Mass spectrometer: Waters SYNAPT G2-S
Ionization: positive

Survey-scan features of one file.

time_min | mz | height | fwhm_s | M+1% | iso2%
5.62 | 179.981 | 1.6e2 | 6 | - | -
5.63 | 99.964 | 2.4e2 | 8 | - | -
5.63 | 187.083 | 1.9e2 | 6 | - | -
5.63 | 408.998 | 1.5e2 | 4 | - | -
5.63 | 270.873 | 8.1e1 | 5 | - | -
5.64 | 161.004 | 2.2e2 | 6 | - | -
5.64 | 108.956 | 1.7e2 | 7 | - | -
5.64 | 231.110 | 1.6e2 | 5 | - | -
5.64 | 145.027 | 1.6e2 | 10 | - | -
5.64 | 90.972 | 1.2e2 | 5 | - | -
5.67 | 181.977 | 1.8e2 | 6 | - | -
5.67 | 258.870 | 1.6e2 | 3 | - | -
5.67 | 197.902 | 9.9e1 | 5 | - | -
5.67 | 173.859 | 9.5e1 | 4 | - | -
5.67 | 102.008 | 4.4e2 | 8 | - | -
5.67 | 194.107 | 4.1e2 | 14 | - | -
5.67 | 283.162 | 2.4e2 | 3 | - | -
5.67 | 223.897 | 2.2e2 | 5 | - | -
5.67 | 279.848 | 1.6e2 | 7 | - | -
5.67 | 173.040 | 1.6e2 | 4 | - | -
5.67 | 250.886 | 1.1e2 | 7 | - | -
5.67 | 275.877 | 9.4e1 | 6 | - | -
5.68 | 262.842 | 2.3e2 | 3 | - | -
5.68 | 186.947 | 1.7e2 | 4 | - | -
5.68 | 131.922 | 1.3e2 | 5 | - | -
5.68 | 392.791 | 9.2e1 | 6 | - | -
5.69 | 187.912 | 1.9e2 | 5 | - | -
5.69 | 182.951 | 2.7e2 | 3 | - | -
5.69 | 110.955 | 2.2e2 | 3 | - | -
5.69 | 156.035 | 2.0e2 | 2 | - | -
5.69 | 191.922 | 1.9e2 | 9 | - | -
5.69 | 192.928 | 1.8e2 | 5 | - | -
5.69 | 261.112 | 1.8e2 | 4 | - | -
5.69 | 152.048 | 1.3e2 | 6 | - | -
5.69 | 213.098 | 1.2e2 | 6 | - | -
5.70 | 141.975 | 2.7e2 | 11 | - | -
5.70 | 157.995 | 1.2e2 | 5 | - | -
5.70 | 216.088 | 1.1e2 | 4 | - | -
5.71 | 305.139 | 5.1e2 | 9 | - | -
5.71 | 219.885 | 2.0e2 | 3 | - | -
5.71 | 269.896 | 1.2e2 | 3 | - | -
5.71 | 211.081 | 9.0e1 | 2 | - | -
5.72 | 214.907 | 2.8e2 | 2 | - | -
5.72 | 231.107 | 2.2e2 | 6 | - | -
5.72 | 114.958 | 2.5e2 | 10 | - | -
5.72 | 258.873 | 2.4e2 | 7 | - | -
5.72 | 213.877 | 2.1e2 | 7 | - | -
5.72 | 130.000 | 2.0e2 | 1 | - | -
5.72 | 150.906 | 8.9e1 | 1 | - | -
5.72 | 171.140 | 2.8e2 | 1 | - | -
5.72 | 213.911 | 1.5e2 | 3 | - | -
5.72 | 131.959 | 1.1e2 | 4 | - | -
5.73 | 92.962 | 1.2e2 | 6 | - | -
5.74 | 121.965 | 1.5e2 | 4 | - | -
5.74 | 109.963 | 1.3e2 | 6 | - | -
5.74 | 112.043 | 1.2e2 | 4 | - | -
5.75 | 261.116 | 2.3e2 | 12 | - | -
5.75 | 140.061 | 2.0e2 | 6 | - | -
5.76 | 173.069 | 3.7e2 | 10 | - | -
5.76 | 301.060 | 2.3e2 | 5 | - | -
5.76 | 207.976 | 1.3e2 | 6 | - | -
5.76 | 429.214 | 1.0e2 | 3 | - | -
5.77 | 149.899 | 1.7e2 | 9 | - | -
5.77 | 197.117 | 1.2e2 | 4 | - | -
5.78 | 156.033 | 3.0e2 | 10 | - | -
5.78 | 245.881 | 2.6e2 | 7 | - | -
5.78 | 279.850 | 2.1e2 | 3 | - | -
5.78 | 144.072 | 1.9e2 | 4 | - | -
5.78 | 128.964 | 1.6e2 | 5 | - | -
5.78 | 98.979 | 1.2e2 | 11 | - | -
5.78 | 163.031 | 1.0e2 | 3 | - | -
5.79 | 87.940 | 1.5e2 | 9 | - | -
5.79 | 409.501 | 1.4e2 | 3 | - | -
5.79 | 133.078 | 8.7e1 | 8 | - | -
5.79 | 183.086 | 8.6e1 | 6 | - | -
5.80 | 328.216 | 1.7e2 | 4 | - | -
5.80 | 154.958 | 1.5e2 | 4 | - | -
5.80 | 126.966 | 1.4e2 | 8 | - | -
5.80 | 170.086 | 1.3e2 | 3 | - | -
5.81 | 137.957 | 2.8e2 | 3 | - | -
5.81 | 250.886 | 1.8e2 | 5 | - | -
5.81 | 98.968 | 1.6e2 | 7 | - | -
5.81 | 172.144 | 8.9e1 | 3 | - | -
5.81 | 111.962 | 2.7e2 | 9 | - | -
5.81 | 309.923 | 1.9e2 | 8 | - | -
5.81 | 392.793 | 1.4e2 | 10 | - | -
5.81 | 213.100 | 1.2e2 | 6 | - | -
5.82 | 428.011 | 2.6e2 | 4 | - | -
5.82 | 225.095 | 2.4e2 | 12 | - | -
5.82 | 283.158 | 2.1e2 | 18 | - | -
5.82 | 295.821 | 1.9e2 | 2 | - | -
5.82 | 90.972 | 1.2e2 | 7 | - | -
5.82 | 269.898 | 8.3e1 | 4 | - | -
5.83 | 100.927 | 1.7e2 | 4 | - | -
5.83 | 192.929 | 1.5e2 | 8 | - | -
5.83 | 371.015 | 7.5e1 | 3 | - | -
5.84 | 229.091 | 1.3e2 | 12 | - | -
5.84 | 117.954 | 1.3e2 | 7 | - | -
5.84 | 197.895 | 8.4e1 | 4 | - | -
5.84 | 115.958 | 3.4e2 | 9 | - | -
5.84 | 181.977 | 2.1e2 | 4 | - | -
5.84 | 131.923 | 2.0e2 | 6 | - | -
5.84 | 210.924 | 1.5e2 | 6 | - | -
5.84 | 159.051 | 1.5e2 | 3 | - | -
5.84 | 109.964 | 1.3e2 | 4 | - | -
5.84 | 101.959 | 1.2e2 | 8 | - | -
5.84 | 186.915 | 9.0e1 | 5 | - | -
5.87 | 307.841 | 1.7e2 | 17 | - | -
5.87 | 161.087 | 1.0e2 | 5 | - | -
5.87 | 269.861 | 8.7e1 | 6 | - | -
5.87 | 201.098 | 7.1e1 | 5 | - | -
5.88 | 177.117 | 1.6e2 | 8 | - | -
5.88 | 408.998 | 1.6e2 | 7 | - | -
5.88 | 130.059 | 9.8e1 | 5 | - | -
5.89 | 331.823 | 1.1e2 | 6 | - | -
5.91 | 114.963 | 2.7e2 | 2 | - | -
5.91 | 410.997 | 2.2e2 | 6 | - | -
5.91 | 140.953 | 2.1e2 | 31 | - | -
5.91 | 187.117 | 2.0e2 | 2 | - | -
5.91 | 179.980 | 1.8e2 | 9 | - | -
5.91 | 196.901 | 1.5e2 | 9 | - | -
5.91 | 213.873 | 1.2e2 | 4 | - | -
5.91 | 170.087 | 8.8e1 | 4 | - | -
5.91 | 88.949 | 7.4e1 | 3 | - | -
5.92 | 225.098 | 2.0e2 | 4 | - | -
5.92 | 317.031 | 1.6e2 | 5 | - | -
5.92 | 347.796 | 1.5e2 | 9 | - | -
5.92 | 217.848 | 2.3e2 | 8 | - | -
5.92 | 275.869 | 1.9e2 | 6 | - | -
5.92 | 108.955 | 1.8e2 | 11 | - | -
5.92 | 171.984 | 1.4e2 | 4 | - | -
5.93 | 100.952 | 5.1e2 | 7 | - | -
5.93 | 191.922 | 2.7e2 | 4 | - | -
5.93 | 247.879 | 2.6e2 | 10 | - | -
5.93 | 209.969 | 1.7e2 | 13 | - | -
5.93 | 55.932 | 1.5e2 | 7 | - | -
5.93 | 225.900 | 9.8e1 | 3 | - | -
5.93 | 281.084 | 9.8e1 | 3 | - | -
5.94 | 141.976 | 4.9e2 | 8 | - | -
5.94 | 275.874 | 2.8e2 | 7 | - | -
5.94 | 213.877 | 2.0e2 | 6 | - | -
5.94 | 301.056 | 2.0e2 | 11 | - | -
5.94 | 219.886 | 1.9e2 | 3 | - | -
5.94 | 262.838 | 1.6e2 | 6 | - | -
5.95 | 100.927 | 2.0e2 | 10 | - | -
5.95 | 157.994 | 1.4e2 | 7 | - | -
5.95 | 103.950 | 1.3e2 | 6 | - | -
5.95 | 181.097 | 1.1e2 | 4 | - | -
5.95 | 115.934 | 8.3e1 | 3 | - | -
5.96 | 149.015 | 2.2e2 | 7 | - | -
5.96 | 130.001 | 1.9e2 | 7 | - | -
5.96 | 179.053 | 1.4e2 | 4 | - | -
5.96 | 192.926 | 1.3e2 | 3 | - | -
5.96 | 121.965 | 1.1e2 | 4 | - | -
5.96 | 154.981 | 7.3e1 | 4 | - | -
5.97 | 230.876 | 3.2e2 | 6 | - | -
5.97 | 413.243 | 2.5e2 | 4 | - | -
5.97 | 118.081 | 2.0e2 | 16 | - | -
5.98 | 144.073 | 2.4e2 | 3 | - | -
5.98 | 145.028 | 1.8e2 | 4 | - | -
5.98 | 261.118 | 2.0e2 | 6 | - | -
5.98 | 229.093 | 1.5e2 | 3 | - | -
5.98 | 124.081 | 1.2e2 | 5 | - | -
5.99 | 193.919 | 2.6e2 | 6 | - | -
5.99 | 71.926 | 1.9e2 | 4 | - | -
5.99 | 101.960 | 1.7e2 | 3 | - | -
5.99 | 347.801 | 1.5e2 | 3 | - | -
6.00 | 257.088 | 1.9e2 | 7 | - | -
6.00 | 133.079 | 1.4e2 | 7 | - | -
6.00 | 199.168 | 1.1e2 | 4 | - | -
6.00 | 218.854 | 9.1e1 | 4 | - | -
6.01 | 136.924 | 3.3e2 | 17 | - | -
6.01 | 262.844 | 2.0e2 | 3 | - | -
6.01 | 195.111 | 1.6e2 | 3 | - | -
6.01 | 209.931 | 1.4e2 | 6 | - | -
6.01 | 193.904 | 1.4e2 | 6 | - | -
6.01 | 183.100 | 2.1e2 | 3 | - | -
6.01 | 196.901 | 2.0e2 | 2 | - | -
6.01 | 95.968 | 1.5e2 | 10 | - | -
6.01 | 330.796 | 7.3e1 | 4 | - | -
6.02 | 110.954 | 2.3e2 | 4 | - | -
6.02 | 97.986 | 7.9e1 | 6 | - | -
6.03 | 135.985 | 1.9e2 | 7 | - | -
6.03 | 169.896 | 1.6e2 | 9 | - | -
6.03 | 188.928 | 1.5e2 | 3 | - | -
6.03 | 223.081 | 1.2e2 | 9 | - | -
6.04 | 268.895 | 4.4e2 | 11 | - | -
6.04 | 138.957 | 2.4e2 | 6 | - | -
6.04 | 307.842 | 1.9e2 | 7 | - | -
6.04 | 177.940 | 1.1e2 | 5 | - | -
6.04 | 98.980 | 7.6e1 | 6 | - | -
6.04 | 247.877 | 2.4e2 | 6 | - | -
6.04 | 140.061 | 1.7e2 | 4 | - | -
6.04 | 229.090 | 1.4e2 | 9 | - | -
6.04 | 365.138 | 1.4e2 | 13 | - | -
6.05 | 231.107 | 4.0e2 | 14 | - | -
6.05 | 349.162 | 3.9e2 | 4 | - | -
6.05 | 225.096 | 1.4e2 | 7 | - | -
6.05 | 89.066 | 1.4e2 | 8 | - | -
6.05 | 168.944 | 1.4e2 | 9 | - | -
6.05 | 197.905 | 1.0e2 | 6 | - | -
6.08 | 184.875 | 3.4e2 | 6 | - | -
6.08 | 258.872 | 3.2e2 | 12 | - | -
6.08 | 275.873 | 2.8e2 | 7 | - | -
6.08 | 143.952 | 1.7e2 | 34 | - | -
6.08 | 624.099 | 1.6e2 | 5 | - | -
6.08 | 161.088 | 1.5e2 | 5 | - | -
6.08 | 150.907 | 1.5e2 | 17 | - | -
6.08 | 142.956 | 1.3e2 | 4 | - | -
6.08 | 372.240 | 1.0e2 | 4 | - | -
6.09 | 192.928 | 1.6e2 | 7 | - | -
6.09 | 117.954 | 1.3e2 | 13 | - | -
6.09 | 177.117 | 1.1e2 | 5 | - | -
6.10 | 182.952 | 4.2e2 | 9 | - | -
6.10 | 193.906 | 1.7e2 | 4 | - | -
6.11 | 280.078 | 4.1e2 | 3 | - | -
6.11 | 156.954 | 3.4e2 | 21 | - | -
6.11 | 183.923 | 1.5e2 | 4 | - | -
6.11 | 191.921 | 1.2e2 | 4 | - | -
6.11 | 309.918 | 1.3e2 | 8 | - | -
6.11 | 186.914 | 1.0e2 | 6 | - | -
6.12 | 262.844 | 2.2e2 | 5 | - | -
6.12 | 116.971 | 1.9e2 | 4 | - | -
6.12 | 392.791 | 1.6e2 | 7 | - | -
6.12 | 196.905 | 1.6e2 | 3 | - | -
6.12 | 118.079 | 1.5e2 | 12 | - | -
6.13 | 327.182 | 4.0e2 | 7 | - | -
6.13 | 113.934 | 1.5e2 | 6 | - | -
6.14 | 174.175 | 3.6e2 | 10 | - | -
6.14 | 177.892 | 1.1e2 | 8 | - | -
6.14 | 170.088 | 1.1e2 | 7 | - | -
6.15 | 195.111 | 1.4e2 | 8 | - | -
6.15 | 140.990 | 9.6e1 | 4 | - | -
6.15 | 157.889 | 8.8e1 | 7 | - | -
6.16 | 413.245 | 2.9e2 | 3 | - | -
6.16 | 231.106 | 2.8e2 | 22 | - | -
6.16 | 245.124 | 2.1e2 | 5 | - | -
6.16 | 116.968 | 1.7e2 | 4 | - | -
6.16 | 131.961 | 1.5e2 | 7 | - | -
6.17 | 307.843 | 2.4e2 | 6 | - | -
6.17 | 245.879 | 1.5e2 | 8 | - | -
6.18 | 348.052 | 2.8e2 | 7 | - | -
6.18 | 87.940 | 1.6e2 | 11 | - | -
6.18 | 179.981 | 1.5e2 | 4 | - | -
6.18 | 295.821 | 9.1e1 | 5 | - | -
6.19 | 151.915 | 2.5e2 | 3 | - | -
6.19 | 149.015 | 2.4e2 | 10 | - | -
6.19 | 201.098 | 1.4e2 | 6 | - | -
6.19 | 126.965 | 1.4e2 | 6 | - | -
6.19 | 156.881 | 1.1e2 | 5 | - | -
6.19 | 234.850 | 1.4e2 | 6 | - | -
6.19 | 173.860 | 1.4e2 | 4 | - | -
6.19 | 169.897 | 1.0e2 | 13 | - | -
6.21 | 219.041 | 3.8e2 | 4 | - | -
6.22 | 214.100 | 1.9e2 | 6 | - | -
6.22 | 100.927 | 1.1e2 | 6 | - | -
6.22 | 98.979 | 1.0e2 | 5 | - | -
6.23 | 349.162 | 3.4e2 | 3 | - | -
6.23 | 135.985 | 1.5e2 | 5 | - | -
6.24 | 173.068 | 4.0e2 | 4 | - | -
6.24 | 277.083 | 2.4e2 | 4 | - | -
6.24 | 156.072 | 1.9e2 | 5 | - | -
6.24 | 246.848 | 1.6e2 | 23 | - | -
6.25 | 290.844 | 1.5e2 | 12 | - | -
6.26 | 194.108 | 4.2e2 | 4 | - | -
6.26 | 171.089 | 3.5e2 | 8 | - | -
6.26 | 108.956 | 1.8e2 | 7 | - | -
6.26 | 429.215 | 1.5e2 | 6 | - | -
6.27 | 230.879 | 2.4e2 | 13 | - | -
6.27 | 217.848 | 2.0e2 | 6 | - | -
6.27 | 131.958 | 8.8e1 | 8 | - | -
6.30 | 371.206 | 3.7e2 | 21 | - | -
6.30 | 241.871 | 3.5e2 | 41 | - | -
6.30 | 140.989 | 2.0e2 | 4 | - | -
6.30 | 199.169 | 1.9e2 | 7 | - | -
6.30 | 168.945 | 1.0e2 | 11 | - | -
6.31 | 193.906 | 2.0e2 | 9 | - | -
6.31 | 117.953 | 2.0e2 | 30 | - | -
6.31 | 131.923 | 1.0e2 | 8 | - | -
6.31 | 55.932 | 7.8e1 | 6 | - | -
6.33 | 136.923 | 3.4e2 | 5 | - | -
6.33 | 296.887 | 1.1e2 | 5 | - | -
6.33 | 179.054 | 9.3e1 | 6 | - | -
6.34 | 158.087 | 3.2e2 | 23 | - | -
6.34 | 149.899 | 2.0e2 | 10 | - | -
6.34 | 181.099 | 1.3e2 | 8 | - | -
6.35 | 158.090 | 3.0e2 | 13 | - | -
6.35 | 145.921 | 2.9e2 | 11 | - | -
6.35 | 196.902 | 2.6e2 | 16 | - | -
6.35 | 388.231 | 2.3e2 | 18 | - | -
6.35 | 128.965 | 1.8e2 | 15 | - | -
6.35 | 131.997 | 1.6e2 | 6 | - | -
6.35 | 145.946 | 1.2e2 | 4 | - | -
6.35 | 197.904 | 1.0e2 | 6 | - | -
6.35 | 396.519 | 8.0e1 | 7 | - | -
6.37 | 144.074 | 2.2e2 | 5 | - | -
6.37 | 191.906 | 1.4e2 | 7 | - | -
6.37 | 109.963 | 1.0e2 | 8 | - | -
6.38 | 199.140 | 2.9e2 | 23 | - | -
6.38 | 111.963 | 2.7e2 | 47 | - | -
6.38 | 413.245 | 2.1e2 | 8 | - | -
6.38 | 393.183 | 1.9e2 | 6 | - | -
6.38 | 185.882 | 1.3e2 | 8 | - | -
6.39 | 103.951 | 1.7e2 | 9 | - | -
6.39 | 124.080 | 1.4e2 | 12 | - | -
6.39 | 192.920 | 1.2e2 | 9 | - | -
6.41 | 257.085 | 3.1e2 | 14 | - | -
6.41 | 114.085 | 1.9e2 | 9 | - | -
6.41 | 229.090 | 1.8e2 | 7 | - | -
6.43 | 181.976 | 2.7e2 | 18 | - | -
6.43 | 149.014 | 2.4e2 | 5 | - | -
6.43 | 225.898 | 1.2e2 | 12 | - | -
6.44 | 173.070 | 3.7e2 | 8 | - | -
6.44 | 258.872 | 3.5e2 | 16 | - | -
6.44 | 182.952 | 3.3e2 | 9 | - | -
6.44 | 231.086 | 2.7e2 | 20 | - | -
6.44 | 219.888 | 2.0e2 | 15 | - | -
6.44 | 124.949 | 1.7e2 | 11 | - | -
6.44 | 234.849 | 1.5e2 | 10 | - | -
6.44 | 125.101 | 9.2e1 | 7 | - | -
6.46 | 114.965 | 3.0e2 | 16 | - | -
6.46 | 188.928 | 1.8e2 | 7 | - | -
6.46 | 186.947 | 1.1e2 | 9 | - | -
6.46 | 179.981 | 1.0e2 | 9 | - | -
6.47 | 140.952 | 1.6e2 | 24 | - | -
6.47 | 118.082 | 1.4e2 | 9 | - | -
6.51 | 393.188 | 2.9e2 | 12 | - | -
6.51 | 307.842 | 2.7e2 | 18 | - | -
6.51 | 191.922 | 1.4e2 | 10 | - | -
6.51 | 285.868 | 1.0e2 | 7 | - | -
6.52 | 102.008 | 4.4e2 | 33 | - | -
6.52 | 277.084 | 4.2e2 | 6 | - | -
6.52 | 193.917 | 2.0e2 | 9 | - | -
6.54 | 371.015 | 2.8e2 | 14 | - | -
6.54 | 279.849 | 2.7e2 | 11 | - | -
6.54 | 261.115 | 1.8e2 | 15 | - | -
6.54 | 229.128 | 1.5e2 | 20 | - | -
6.54 | 159.957 | 9.1e1 | 6 | - | -
6.56 | 432.255 | 4.3e2 | 6 | - | -
6.56 | 415.228 | 3.2e2 | 4 | - | -
6.57 | 74.933 | 1.9e2 | 8 | - | -
6.59 | 437.210 | 2.9e2 | 18 | - | -
6.59 | 97.957 | 2.2e2 | 4 | - | -
6.59 | 245.882 | 1.7e2 | 13 | - | -
6.59 | 413.239 | 1.5e2 | 20 | - | -
6.59 | 231.077 | 1.1e2 | 4 | - | -
6.60 | 94.961 | 3.4e2 | 15 | - | -
6.60 | 217.846 | 2.3e2 | 19 | - | -
6.60 | 302.062 | 1.3e2 | 17 | - | -
6.60 | 115.000 | 1.2e2 | 6 | - | -
6.60 | 182.181 | 1.1e2 | 12 | - | -
6.61 | 277.080 | 4.3e2 | 15 | - | -
6.61 | 171.089 | 1.4e2 | 5 | - | -
6.61 | 98.965 | 7.8e1 | 9 | - | -
6.62 | 230.876 | 2.9e2 | 26 | - | -
6.62 | 218.095 | 2.0e2 | 8 | - | -
6.64 | 125.979 | 2.8e2 | 20 | - | -
6.64 | 251.110 | 1.8e2 | 11 | - | -
6.64 | 409.999 | 1.3e2 | 7 | - | -
6.65 | 142.955 | 1.9e2 | 11 | - | -
6.65 | 110.955 | 1.6e2 | 28 | - | -
6.65 | 159.050 | 1.5e2 | 8 | - | -
6.67 | 214.905 | 3.4e2 | 30 | - | -
6.67 | 138.956 | 2.8e2 | 10 | - | -
6.67 | 307.846 | 2.4e2 | 10 | - | -
6.67 | 116.970 | 2.0e2 | 15 | - | -
6.67 | 149.015 | 1.9e2 | 25 | - | -
6.67 | 172.105 | 1.7e2 | 7 | - | -
6.67 | 186.945 | 1.6e2 | 14 | - | -
6.67 | 275.871 | 1.5e2 | 12 | - | -
6.68 | 223.895 | 3.4e2 | 6 | - | -
6.68 | 137.957 | 2.9e2 | 29 | - | -
6.68 | 258.872 | 2.7e2 | 7 | - | -
6.68 | 145.027 | 1.2e2 | 8 | - | -
6.68 | 156.073 | 8.9e1 | 9 | - | -
6.72 | 218.916 | 4.8e2 | 60 | - | -
6.72 | 219.043 | 3.4e2 | 24 | - | -
6.72 | 179.980 | 1.5e2 | 8 | - | -
6.72 | 460.284 | 1.2e2 | 13 | - | -
6.73 | 290.843 | 2.0e2 | 16 | - | -
6.73 | 152.049 | 1.7e2 | 21 | - | -
6.73 | 303.867 | 1.2e2 | 10 | - | -
6.75 | 268.898 | 2.8e2 | 6 | - | -
6.75 | 279.850 | 2.3e2 | 13 | - | -
6.75 | 140.060 | 2.1e2 | 21 | - | -
6.75 | 90.973 | 8.9e1 | 6 | - | -
6.77 | 481.235 | 3.3e2 | 12 | - | -
6.77 | 348.051 | 3.2e2 | 23 | - | -
6.77 | 415.229 | 3.1e2 | 12 | - | -
6.77 | 157.996 | 3.0e2 | 9 | - | -
6.77 | 459.252 | 2.8e2 | 6 | - | -
6.77 | 114.085 | 2.0e2 | 8 | - | -
6.77 | 101.958 | 1.6e2 | 5 | - | -
6.79 | 182.181 | 2.8e2 | 9 | - | -
6.79 | 99.964 | 2.4e2 | 29 | - | -
6.79 | 95.968 | 1.4e2 | 11 | - | -
6.80 | 201.875 | 3.5e2 | 4 | - | -
6.80 | 246.850 | 1.6e2 | 11 | - | -
6.81 | 275.874 | 3.7e2 | 12 | - | -
6.81 | 415.234 | 2.9e2 | 11 | - | -
